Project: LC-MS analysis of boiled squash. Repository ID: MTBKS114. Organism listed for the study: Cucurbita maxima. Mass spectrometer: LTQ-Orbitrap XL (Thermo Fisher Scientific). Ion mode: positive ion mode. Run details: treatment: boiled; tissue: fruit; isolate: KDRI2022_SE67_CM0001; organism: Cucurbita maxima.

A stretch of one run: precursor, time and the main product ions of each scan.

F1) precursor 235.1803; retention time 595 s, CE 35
{"peak_list": [[87.1041, 0.05], [86.0553, 1.00]]}

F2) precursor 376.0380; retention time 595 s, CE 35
{"peak_list": [[309.0266, 0.06], [307.9954, 1.00]]}

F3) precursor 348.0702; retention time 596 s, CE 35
{"peak_list": [[137.0267, 0.06], [136.0421, 1.00], [119.0198, 0.05]]}

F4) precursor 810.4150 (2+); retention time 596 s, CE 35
{"peak_list": [[1221.4941, 0.16], [1165.5382, 0.08], [1164.4946, 0.29], [1065.3909, 0.11], [793.1354, 0.07], [788.1093, 0.18], [736.4985, 1.00], [722.5435, 0.16], [679.9699, 0.62], [665.9941, 0.14]]}

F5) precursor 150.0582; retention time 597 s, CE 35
{"peak_list": [[133.9882, 0.04], [132.9851, 1.00], [103.9855, 0.39], [102.0415, 0.02]]}

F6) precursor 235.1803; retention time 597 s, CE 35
{"peak_list": [[87.0735, 0.06], [86.0486, 1.00]]}

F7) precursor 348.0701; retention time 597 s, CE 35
{"peak_list": [[175.0882, 0.10], [137.0830, 0.05], [136.0329, 1.00], [119.0601, 0.04]]}

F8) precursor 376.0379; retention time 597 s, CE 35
{"peak_list": [[307.9790, 1.00]]}

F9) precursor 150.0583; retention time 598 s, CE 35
{"peak_list": [[134.0640, 0.04], [133.0516, 1.00], [104.0400, 0.37]]}

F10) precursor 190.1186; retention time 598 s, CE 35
{"peak_list": [[173.1395, 0.02], [171.9982, 0.02], [159.0306, 0.03], [145.0514, 0.09], [144.1128, 1.00], [135.0424, 0.05], [134.0642, 0.82], [117.0313, 0.05], [88.0446, 0.02], [71.0156, 0.06]]}

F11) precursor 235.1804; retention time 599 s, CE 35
{"peak_list": [[86.0412, 1.00]]}

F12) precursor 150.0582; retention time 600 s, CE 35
{"peak_list": [[134.0627, 0.04], [132.9890, 1.00], [104.0219, 0.39]]}

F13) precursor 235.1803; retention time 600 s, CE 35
{"peak_list": [[189.1323, 0.02], [86.0435, 1.00]]}

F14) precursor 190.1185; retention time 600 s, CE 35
{"peak_list": [[172.1445, 0.03], [159.1864, 0.05], [149.9656, 0.05], [148.9353, 0.07], [145.0777, 0.15], [144.0913, 1.00], [135.0644, 0.06], [134.0337, 0.80], [124.0873, 0.04], [117.0590, 0.05]]}

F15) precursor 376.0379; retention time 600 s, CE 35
{"peak_list": [[307.9897, 1.00]]}

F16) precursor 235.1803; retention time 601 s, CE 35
{"peak_list": [[86.0544, 1.00]]}

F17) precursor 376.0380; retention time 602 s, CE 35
{"peak_list": [[308.9380, 0.06], [307.9732, 1.00]]}

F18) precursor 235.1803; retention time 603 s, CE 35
{"peak_list": [[87.1542, 0.05], [86.0516, 1.00]]}

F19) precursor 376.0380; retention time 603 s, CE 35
{"peak_list": [[308.9699, 0.03], [307.9855, 1.00]]}

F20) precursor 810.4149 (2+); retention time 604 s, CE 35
{"peak_list": [[1221.4833, 0.10], [1165.4501, 0.06], [1164.5618, 0.20], [1065.4692, 0.10], [793.1140, 0.09], [787.9994, 0.15], [736.4509, 1.00], [722.4934, 0.12], [679.9493, 0.55], [665.9825, 0.14]]}

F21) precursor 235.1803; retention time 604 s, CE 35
{"peak_list": [[189.0581, 0.02], [87.0612, 0.05], [86.0570, 1.00]]}

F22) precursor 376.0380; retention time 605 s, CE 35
{"peak_list": [[308.9645, 0.08], [307.9573, 1.00]]}

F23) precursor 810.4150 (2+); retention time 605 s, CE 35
{"peak_list": [[1221.5223, 0.13], [1165.5409, 0.09], [1164.4703, 0.26], [1065.3748, 0.10], [787.7913, 0.18], [736.9683, 0.23], [736.3447, 1.00], [722.3353, 0.12], [679.9627, 0.60], [665.9833, 0.20]]}

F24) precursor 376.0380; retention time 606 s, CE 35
{"peak_list": [[308.9989, 0.04], [307.9975, 1.00]]}

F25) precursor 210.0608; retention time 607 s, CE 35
{"peak_list": [[192.8809, 1.00], [174.9252, 0.10]]}

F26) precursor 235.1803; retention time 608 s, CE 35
{"peak_list": [[188.9965, 0.04], [87.0729, 0.05], [86.0557, 1.00]]}

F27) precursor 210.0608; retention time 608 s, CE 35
{"peak_list": [[192.9000, 1.00], [174.9463, 0.10]]}

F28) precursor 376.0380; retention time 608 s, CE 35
{"peak_list": [[308.9916, 0.07], [307.9881, 1.00]]}

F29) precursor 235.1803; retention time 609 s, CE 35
{"peak_list": [[188.9971, 0.03], [87.1195, 0.05], [86.0516, 1.00]]}

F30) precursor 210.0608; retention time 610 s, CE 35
{"peak_list": [[192.9053, 1.00], [174.8974, 0.10]]}
